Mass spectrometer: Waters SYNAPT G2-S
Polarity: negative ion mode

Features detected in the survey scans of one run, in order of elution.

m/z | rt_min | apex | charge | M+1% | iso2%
157.9296 | 13.43 | 2.5e3 | - | - | -
259.0670 | 13.43 | 2.5e3 | - | - | -
136.8610 | 13.43 | 2.0e3 | - | - | -
247.0241 | 13.46 | 5.5e3 | - | - | -
213.0527 | 13.46 | 3.3e3 | - | - | -
169.9928 | 13.46 | 2.3e3 | - | - | -
124.0059 | 13.46 | 2.0e3 | - | - | -
173.9925 | 13.50 | 5.4e3 | - | - | -
401.0363 | 13.50 | 5.1e3 | - | - | -
347.0274 | 13.50 | 3.7e3 | - | - | -
275.0139 | 13.50 | 3.4e3 | - | - | -
353.1403 | 13.50 | 2.6e3 | - | - | -
242.0233 | 13.53 | 7.3e3 | - | - | -
203.0364 | 13.53 | 2.8e3 | - | - | -
355.1539 | 13.57 | 8.1e3 | - | - | -
139.0037 | 13.57 | 4.2e3 | - | - | -
114.9309 | 13.57 | 3.0e3 | - | - | -
232.9776 | 13.57 | 2.5e3 | - | - | -
421.2151 | 13.57 | 2.5e3 | - | - | -
362.9899 | 13.60 | 4.1e3 | - | - | -
339.0508 | 13.60 | 3.8e3 | - | - | -
469.0352 | 13.60 | 3.5e3 | - | - | -
209.0123 | 13.63 | 9.1e3 | - | - | -
207.0691 | 13.63 | 3.2e3 | - | - | -
245.0124 | 13.63 | 3.2e3 | - | - | -
238.0396 | 13.63 | 3.1e3 | - | - | -
153.0232 | 13.63 | 2.7e3 | - | - | -
272.9362 | 13.68 | 5.8e3 | - | - | -
142.9253 | 13.68 | 4.4e3 | - | - | -
343.2036 | 13.68 | 3.8e3 | - | - | -
381.1663 | 13.71 | 5.5e3 | - | - | -
137.0224 | 13.71 | 4.6e3 | - | - | -
179.0699 | 13.71 | 3.2e3 | - | - | -
155.0157 | 13.71 | 3.0e3 | - | - | -
244.9697 | 13.75 | 6.7e3 | - | - | -
376.0401 | 13.75 | 5.9e3 | - | - | -
187.0000 | 13.75 | 5.7e3 | - | - | -
431.1883 | 13.75 | 5.1e3 | - | - | -
355.2054 | 13.75 | 4.6e3 | - | - | -
229.9495 | 13.75 | 3.9e3 | - | - | -
201.8563 | 13.75 | 3.6e3 | - | - | -
356.1587 | 13.75 | 3.5e3 | - | - | -
252.9785 | 13.78 | 1.1e4 | - | - | -
250.1431 | 13.78 | 7.8e3 | - | - | -
166.9921 | 13.78 | 7.3e3 | - | - | -
299.1362 | 13.78 | 5.7e3 | - | - | -
328.8082 | 13.78 | 5.1e3 | - | - | -
312.8343 | 13.78 | 3.7e3 | - | - | -
204.9899 | 13.78 | 3.4e3 | - | - | -
238.0099 | 13.81 | 1.7e4 | - | - | -
173.0234 | 13.81 | 1.4e4 | - | - | -
343.1982 | 13.81 | 5.8e3 | - | - | -
209.0763 | 13.81 | 5.3e3 | - | - | -
352.0198 | 13.81 | 4.9e3 | - | - | -
166.0578 | 13.81 | 4.5e3 | - | - | -
213.1244 | 13.81 | 4.3e3 | - | - | -
180.0305 | 13.81 | 4.2e3 | - | - | -
170.9385 | 13.81 | 3.5e3 | - | - | -
248.9591 | 13.85 | 6.4e4 | - | - | -
112.9848 | 13.85 | 5.9e4 | - | - | -
316.9469 | 13.85 | 3.2e4 | - | - | -
180.9728 | 13.85 | 2.6e4 | - | - | -
349.1078 | 13.85 | 2.1e4 | 1 | 19 | -
223.0241 | 13.85 | 1.8e4 | - | - | -
241.0481 | 13.85 | 1.8e4 | - | - | -
264.9329 | 13.85 | 1.5e4 | - | - | -
248.0128 | 13.85 | 1.4e4 | - | - | -
423.1599 | 13.85 | 1.3e4 | - | - | -
332.9197 | 13.85 | 1.3e4 | - | - | -
394.0285 | 13.85 | 1.2e4 | - | - | -
355.1565 | 13.85 | 1.1e4 | - | - | -
254.9158 | 13.85 | 1.1e4 | - | - | -
197.0226 | 13.85 | 1.1e4 | - | - | -
220.0204 | 13.85 | 1.0e4 | - | - | -
239.0635 | 13.85 | 1.0e4 | - | - | -
270.8905 | 13.85 | 1.0e4 | - | - | -
198.0159 | 13.85 | 9.2e3 | - | - | -
384.9309 | 13.85 | 9.1e3 | - | - | -
381.1599 | 13.85 | 8.9e3 | - | - | -
162.0330 | 13.85 | 8.6e3 | - | - | -
284.1192 | 13.85 | 6.7e3 | - | - | -
376.0311 | 13.85 | 6.0e3 | - | - | -
484.8667 | 13.85 | 5.6e3 | - | - | -
280.9043 | 13.85 | 5.3e3 | - | - | -
290.9911 | 13.85 | 5.2e3 | - | - | -
280.1090 | 13.85 | 4.7e3 | - | - | -
205.0155 | 13.85 | 4.1e3 | - | - | -
436.9956 | 13.85 | 4.0e3 | - | - | -
447.1400 | 13.85 | 3.5e3 | - | - | -
219.0119 | 13.85 | 3.3e3 | - | - | -
266.0040 | 13.88 | 5.6e4 | - | - | -
395.1276 | 13.88 | 1.4e4 | - | - | -
242.0267 | 13.88 | 1.3e4 | - | - | -
292.9863 | 13.88 | 1.2e4 | - | - | -
390.0553 | 13.88 | 1.1e4 | - | - | -
351.0399 | 13.88 | 1.0e4 | - | - | -
187.0950 | 13.88 | 8.9e3 | - | - | -
231.9780 | 13.88 | 8.4e3 | - | - | -
404.0680 | 13.88 | 7.9e3 | - | - | -
138.0191 | 13.88 | 6.2e3 | - | - | -
286.8628 | 13.88 | 6.1e3 | - | - | -
176.0491 | 13.88 | 4.4e3 | - | - | -
174.0278 | 13.88 | 3.8e3 | - | - | -
196.9446 | 13.88 | 3.7e3 | - | - | -
276.0426 | 13.92 | 7.1e3 | - | - | -
196.0221 | 13.92 | 6.8e3 | - | - | -
327.0213 | 13.92 | 6.0e3 | - | - | -
178.0513 | 13.92 | 5.2e3 | - | - | -
249.0383 | 13.92 | 5.1e3 | - | - | -
169.9923 | 13.92 | 3.5e3 | - | - | -
181.0027 | 13.95 | 1.6e4 | - | - | -
157.0105 | 13.95 | 1.3e4 | - | - | -
218.0031 | 13.95 | 7.2e3 | - | - | -
242.9882 | 13.95 | 7.0e3 | - | - | -
233.1525 | 13.95 | 6.5e3 | - | - | -
341.0015 | 13.98 | 9.3e4 | - | - | -
337.0264 | 13.98 | 3.2e4 | - | - | -
193.0344 | 13.98 | 3.2e4 | - | - | -
237.0329 | 13.98 | 2.8e4 | - | - | -
251.0491 | 13.98 | 2.3e4 | - | - | -
445.0191 | 14.03 | 2.1e5 | - | - | -
134.8650 | 14.03 | 4.1e4 | - | - | -
451.0355 | 14.03 | 2.1e4 | - | - | -
195.0456 | 14.03 | 1.2e4 | - | - | -
577.0765 | 14.06 | 4.3e5 | 1 | 26 | 17
323.0211 | 14.06 | 1.1e5 | 1 | 21 | -
134.8937 | 14.06 | 7.1e4 | - | - | -
530.9707 | 14.06 | 5.4e4 | - | - | -
136.8914 | 14.06 | 2.7e4 | - | - | -
342.8535 | 14.10 | 5.0e5 | - | - | -
595.0399 | 14.10 | 3.9e5 | 1 | 28 | 49
344.8505 | 14.10 | 2.2e5 | - | - | -
641.0424 | 14.10 | 1.2e5 | 1 | 30 | 53
462.9836 | 14.10 | 1.2e5 | - | - | -
296.8681 | 14.10 | 1.2e5 | - | - | -
192.9276 | 14.10 | 1.2e5 | - | - | -
158.9778 | 14.10 | 1.0e5 | - | - | -
183.0113 | 14.10 | 9.3e4 | - | - | -
663.0233 | 14.10 | 8.9e4 | 1 | 31 | 57
696.9677 | 14.10 | 7.0e4 | - | - | -
202.9283 | 14.10 | 6.6e4 | - | - | -
464.9811 | 14.10 | 6.6e4 | - | - | -
508.9894 | 14.10 | 6.5e4 | - | - | -
312.8645 | 14.10 | 6.2e4 | - | - | -
744.9648 | 14.10 | 5.7e4 | - | - | -
158.9383 | 14.10 | 5.6e4 | - | - | -
335.2234 | 14.10 | 5.5e4 | - | - | -
679.0022 | 14.10 | 5.4e4 | - | - | -
556.9897 | 14.10 | 5.3e4 | - | - | -
607.0895 | 14.10 | 4.4e4 | - | - | -
510.9862 | 14.10 | 3.6e4 | - | - | -
680.9977 | 14.10 | 3.3e4 | - | - | -
558.9871 | 14.10 | 3.2e4 | - | - | -
114.9482 | 14.10 | 3.0e4 | - | - | -
351.8635 | 14.10 | 2.5e4 | - | - | -
368.2290 | 14.10 | 1.9e4 | - | - | -
322.8853 | 14.13 | 3.4e5 | - | - | -
304.9120 | 14.13 | 3.0e5 | - | - | -
319.8880 | 14.13 | 2.5e5 | - | - | -
337.8610 | 14.13 | 2.4e5 | - | - | -
324.8805 | 14.13 | 1.5e5 | - | - | -
189.9309 | 14.13 | 1.5e5 | - | - | -
470.8148 | 14.13 | 1.4e5 | - | - | -
145.9400 | 14.13 | 1.2e5 | - | - | -
334.8633 | 14.13 | 1.1e5 | 1 | 33 | -
724.9961 | 14.13 | 6.9e4 | - | - | -
487.1272 | 14.13 | 6.5e4 | - | - | -
390.8680 | 14.13 | 5.8e4 | - | - | -
638.0461 | 14.13 | 5.4e4 | - | - | -
726.9900 | 14.13 | 4.1e4 | - | - | -
461.0921 | 14.13 | 4.1e4 | - | - | -
489.1256 | 14.13 | 3.4e4 | - | - | -
174.8636 | 14.13 | 3.3e4 | - | - | -
270.8656 | 14.13 | 2.9e4 | - | - | -
505.9940 | 14.13 | 2.5e4 | - | - | -
156.8916 | 14.13 | 2.1e4 | - | - | -
465.3016 | 14.13 | 2.1e4 | - | - | -
623.0694 | 14.16 | 1.7e5 | 1 | 32 | -
146.9603 | 14.16 | 1.4e5 | - | - | -
130.9656 | 14.16 | 9.1e4 | - | - | -
441.1270 | 14.16 | 7.3e4 | - | - | -
362.8736 | 14.16 | 6.5e4 | 1 | 33 | -
500.2777 | 14.16 | 6.1e4 | - | - | -
469.1533 | 14.16 | 5.4e4 | - | - | -
305.8609 | 14.16 | 3.8e4 | - | - | -
592.0447 | 14.16 | 3.6e4 | - | - | -
526.2887 | 14.16 | 3.5e4 | - | - | -
475.8065 | 14.16 | 3.4e4 | - | - | -
484.1278 | 14.16 | 2.8e4 | - | - | -
475.1084 | 14.16 | 2.6e4 | - | - | -
200.8782 | 14.16 | 2.6e4 | - | - | -
129.9354 | 14.16 | 2.5e4 | - | - | -
157.9309 | 14.16 | 2.5e4 | - | - | -
393.1715 | 14.16 | 2.5e4 | - | - | -
199.8505 | 14.16 | 2.2e4 | - | - | -
173.9263 | 14.16 | 2.1e4 | - | - | -
776.5286 | 14.20 | 2.6e5 | 1 | 43 | -
293.0849 | 14.20 | 1.7e5 | 1 | 19 | -
836.5731 | 14.20 | 1.7e5 | 1 | 54 | -
337.1978 | 14.20 | 1.5e5 | 1 | 19 | -
774.5370 | 14.20 | 1.1e5 | 1 | 54 | -
231.9308 | 14.20 | 1.0e5 | - | - | -
323.1700 | 14.20 | 9.7e4 | 1 | 23 | -
187.9410 | 14.20 | 9.4e4 | - | - | -
778.5494 | 14.20 | 9.3e4 | - | - | -
320.8845 | 14.20 | 9.1e4 | - | - | -
311.2174 | 14.20 | 9.1e4 | - | - | -
770.5079 | 14.20 | 8.7e4 | 1 | 55 | -
748.5355 | 14.20 | 8.5e4 | 1 | 46 | -
838.5862 | 14.20 | 8.4e4 | 1 | 46 | 25
747.5378 | 14.20 | 8.2e4 | - | - | -
395.2443 | 14.20 | 8.1e4 | - | - | -
321.2083 | 14.20 | 8.1e4 | 1 | 21 | -
746.5094 | 14.20 | 8.1e4 | - | - | -
367.2258 | 14.20 | 7.2e4 | - | - | -
885.5406 | 14.20 | 6.7e4 | 1 | 57 | -
338.8570 | 14.20 | 6.6e4 | - | - | -
543.3167 | 14.20 | 6.0e4 | - | - | -
342.1956 | 14.20 | 5.9e4 | - | - | -
314.1683 | 14.20 | 5.5e4 | - | - | -
316.8668 | 14.20 | 5.4e4 | - | - | -
687.5390 | 14.20 | 5.4e4 | - | - | -
557.3098 | 14.20 | 5.4e4 | - | - | -
772.5218 | 14.20 | 5.1e4 | 1 | 58 | -
194.9052 | 14.20 | 5.1e4 | - | - | -
599.3169 | 14.20 | 4.8e4 | - | - | -
571.2871 | 14.20 | 4.5e4 | - | - | -
812.5744 | 14.20 | 4.0e4 | - | - | -
499.2923 | 14.20 | 3.9e4 | - | - | -
397.2294 | 14.20 | 3.7e4 | - | - | -
865.4949 | 14.20 | 3.7e4 | - | - | -
843.5312 | 14.20 | 3.6e4 | - | - | -
396.1443 | 14.20 | 3.5e4 | - | - | -
752.5539 | 14.20 | 3.4e4 | - | - | -
880.5966 | 14.20 | 3.3e4 | 1 | 54 | -
691.0484 | 14.20 | 3.3e4 | - | - | -
619.2850 | 14.20 | 3.3e4 | - | - | -
591.0511 | 14.20 | 3.2e4 | - | - | -
862.5840 | 14.20 | 3.2e4 | - | - | -
790.5768 | 14.20 | 3.1e4 | - | - | -
447.8100 | 14.20 | 2.9e4 | - | - | -
432.2763 | 14.20 | 2.9e4 | - | - | -
820.5721 | 14.20 | 2.8e4 | - | - | -
802.5665 | 14.20 | 2.7e4 | - | - | -
583.3217 | 14.20 | 2.5e4 | - | - | -
869.5456 | 14.20 | 2.4e4 | - | - | -
864.5981 | 14.20 | 2.2e4 | - | - | -
188.9401 | 14.20 | 2.1e4 | - | - | -
531.0788 | 14.20 | 2.0e4 | - | - | -
808.5890 | 14.20 | 1.9e4 | - | - | -
353.2003 | 14.23 | 5.4e5 | 1 | 20 | 10
301.1558 | 14.23 | 3.0e5 | 1 | 18 | -
309.1709 | 14.23 | 2.6e5 | 1 | 16 | -
381.2303 | 14.23 | 2.5e5 | 1 | 21 | -
293.1775 | 14.23 | 1.0e5 | 1 | 16 | -
563.1018 | 14.23 | 9.2e4 | 1 | 23 | -
330.1725 | 14.23 | 9.1e4 | - | - | -
310.5176 | 14.23 | 7.6e4 | 2 | 52 | -
575.0795 | 14.23 | 5.5e4 | - | - | -
507.2697 | 14.23 | 5.3e4 | - | - | -
457.0990 | 14.23 | 4.7e4 | - | - | -
587.3420 | 14.23 | 4.6e4 | - | - | -
328.1746 | 14.23 | 4.5e4 | - | - | -
387.1576 | 14.23 | 3.1e4 | - | - | -
277.0885 | 14.23 | 2.6e4 | - | - | -
509.2792 | 14.23 | 2.5e4 | - | - | -
724.5171 | 14.23 | 2.5e4 | - | - | -
531.2645 | 14.23 | 2.3e4 | - | - | -
424.1722 | 14.23 | 2.2e4 | - | - | -
221.0839 | 14.23 | 1.9e4 | - | - | -
197.0259 | 14.23 | 1.5e4 | - | - | -
539.1952 | 14.27 | 4.3e5 | - | - | -
539.3186 | 14.27 | 3.6e5 | - | - | -
180.9731 | 14.27 | 2.8e5 | - | - | -
702.2764 | 14.27 | 9.8e4 | 1 | 38 | -
279.1076 | 14.27 | 9.3e4 | 1 | 17 | -
217.0893 | 14.27 | 5.9e4 | - | - | -
307.0844 | 14.27 | 5.5e4 | - | - | -
634.0404 | 14.27 | 5.2e4 | 1 | 54 | -
230.9553 | 14.27 | 4.8e4 | - | - | -
392.2094 | 14.27 | 3.8e4 | - | - | -
677.0003 | 14.27 | 3.8e4 | - | - | -
479.0783 | 14.27 | 3.6e4 | - | - | -
397.2260 | 14.27 | 3.6e4 | - | - | -
380.0632 | 14.27 | 3.5e4 | - | - | -
261.0419 | 14.27 | 3.4e4 | - | - | -
337.0238 | 14.27 | 3.2e4 | - | - | -
348.0863 | 14.27 | 3.1e4 | - | - | -
246.9890 | 14.27 | 3.0e4 | - | - | -
257.1195 | 14.27 | 2.9e4 | - | - | -
373.1575 | 14.27 | 2.9e4 | - | - | -
722.9943 | 14.27 | 2.8e4 | - | - | -
285.9409 | 14.27 | 2.2e4 | - | - | -
176.9604 | 14.27 | 2.0e4 | - | - | -
421.2248 | 14.30 | 4.5e5 | 1 | 24 | -
283.1314 | 14.30 | 3.5e5 | 1 | 19 | -
493.1146 | 14.30 | 2.5e5 | 1 | 28 | 13
325.0373 | 14.30 | 2.3e5 | 1 | 19 | 11
451.1992 | 14.30 | 1.7e5 | 1 | 26 | -
379.1555 | 14.30 | 1.3e5 | 1 | 27 | -
437.2202 | 14.30 | 9.3e4 | 1 | 29 | -
537.0797 | 14.30 | 8.5e4 | - | - | -
351.1799 | 14.30 | 8.1e4 | - | - | -
413.0707 | 14.30 | 7.4e4 | - | - | -
191.0187 | 14.30 | 7.4e4 | - | - | -
661.0251 | 14.30 | 7.4e4 | - | - | -
377.0695 | 14.30 | 7.0e4 | - | - | -
473.1399 | 14.30 | 5.5e4 | - | - | -
347.1483 | 14.30 | 4.8e4 | - | - | -
529.0743 | 14.30 | 4.2e4 | - | - | -
319.0193 | 14.30 | 3.9e4 | - | - | -
508.1023 | 14.30 | 3.8e4 | - | - | -
297.1112 | 14.30 | 3.6e4 | - | - | -
349.1546 | 14.30 | 3.4e4 | - | - | -
235.0996 | 14.30 | 2.9e4 | - | - | -
399.1793 | 14.30 | 2.9e4 | - | - | -
357.1362 | 14.30 | 2.8e4 | - | - | -
316.9792 | 14.30 | 2.3e4 | - | - | -
216.8535 | 14.30 | 1.9e4 | - | - | -
555.1119 | 14.33 | 4.0e5 | 1 | 27 | 15
269.0572 | 14.33 | 2.0e5 | 2 | 29 | -
485.0774 | 14.33 | 1.7e5 | - | - | -
421.1104 | 14.33 | 1.4e5 | 1 | 26 | -
539.0186 | 14.33 | 1.1e5 | - | - | -
361.0583 | 14.33 | 1.0e5 | - | - | -
339.0525 | 14.33 | 7.4e4 | - | - | -
395.0768 | 14.33 | 7.2e4 | - | - | -
569.0951 | 14.33 | 6.7e4 | - | - | -
436.1090 | 14.33 | 5.5e4 | - | - | -
329.1396 | 14.33 | 4.3e4 | - | - | -
285.0518 | 14.33 | 4.0e4 | - | - | -
435.1254 | 14.33 | 3.5e4 | - | - | -
471.1077 | 14.33 | 3.0e4 | - | - | -
250.0306 | 14.33 | 2.9e4 | - | - | -
467.0419 | 14.33 | 2.8e4 | - | - | -
245.0807 | 14.33 | 2.5e4 | - | - | -
270.0566 | 14.33 | 2.5e4 | - | - | -
405.0478 | 14.38 | 6.0e5 | 1 | 20 | -
327.1072 | 14.38 | 4.3e5 | 1 | 17 | -
593.0449 | 14.38 | 2.2e5 | - | - | -
200.9855 | 14.38 | 1.9e5 | 1 | 11 | -
263.0582 | 14.38 | 1.7e5 | 1 | 15 | -
151.0756 | 14.38 | 1.2e5 | - | - | -
543.1146 | 14.38 | 1.1e5 | - | - | -
453.0489 | 14.38 | 8.9e4 | - | - | -
527.0852 | 14.38 | 7.3e4 | 1 | 35 | -
513.0726 | 14.38 | 6.2e4 | - | - | -
121.0288 | 14.38 | 5.3e4 | - | - | -
254.9811 | 14.38 | 5.0e4 | - | - | -
289.0743 | 14.38 | 5.0e4 | - | - | -
229.0160 | 14.38 | 5.0e4 | - | - | -
507.0941 | 14.38 | 4.5e4 | - | - | -
392.0264 | 14.38 | 4.3e4 | - | - | -
423.0509 | 14.38 | 4.1e4 | - | - | -
491.1504 | 14.38 | 3.9e4 | - | - | -
486.0713 | 14.38 | 3.6e4 | - | - | -
313.0998 | 14.38 | 2.8e4 | - | - | -
357.0133 | 14.38 | 2.4e4 | - | - | -
308.0046 | 14.38 | 2.2e4 | - | - | -
393.0506 | 14.41 | 7.5e4 | - | - | -
545.1251 | 14.41 | 5.7e4 | - | - | -
247.0267 | 14.41 | 4.9e4 | - | - | -
581.0884 | 14.41 | 3.8e4 | - | - | -
551.0767 | 14.41 | 3.7e4 | - | - | -
559.0951 | 14.41 | 3.6e4 | - | - | -
383.0233 | 14.41 | 3.5e4 | - | - | -
251.0550 | 14.41 | 3.1e4 | - | - | -
486.1385 | 14.41 | 2.7e4 | - | - | -
237.0385 | 14.41 | 2.4e4 | - | - | -
360.9661 | 14.41 | 2.0e4 | - | - | -
135.9703 | 14.45 | 4.4e5 | - | - | -
401.0326 | 14.45 | 2.1e5 | 1 | 16 | -
451.0306 | 14.45 | 7.0e4 | - | - | -
212.0016 | 14.45 | 6.6e4 | - | - | -
415.0349 | 14.45 | 6.2e4 | - | - | -
397.1640 | 14.45 | 6.2e4 | - | - | -
299.1298 | 14.45 | 5.4e4 | - | - | -
191.9403 | 14.45 | 5.1e4 | - | - | -
373.0368 | 14.45 | 4.1e4 | - | - | -
383.0271 | 14.45 | 3.7e4 | - | - | -
355.0286 | 14.45 | 3.5e4 | - | - | -
544.9427 | 14.45 | 3.1e4 | - | - | -
662.0268 | 14.45 | 2.8e4 | - | - | -
530.9660 | 14.45 | 2.8e4 | - | - | -
216.9823 | 14.45 | 2.8e4 | - | - | -
214.8796 | 14.48 | 1.8e5 | - | - | -
168.8869 | 14.48 | 1.4e5 | - | - | -
411.9765 | 14.48 | 6.8e4 | - | - | -
384.9028 | 14.48 | 6.6e4 | - | - | -
371.1503 | 14.48 | 6.2e4 | - | - | -
397.0715 | 14.48 | 5.8e4 | - | - | -
252.9123 | 14.48 | 4.6e4 | - | - | -
399.0691 | 14.48 | 4.3e4 | - | - | -
371.0716 | 14.48 | 3.5e4 | - | - | -
450.0273 | 14.48 | 3.1e4 | - | - | -
737.9604 | 14.48 | 2.8e4 | - | - | -
688.0080 | 14.48 | 2.4e4 | - | - | -
150.9109 | 14.48 | 2.1e4 | - | - | -
187.8606 | 14.51 | 1.8e5 | - | - | -
638.0354 | 14.51 | 1.6e5 | 1 | 56 | 27
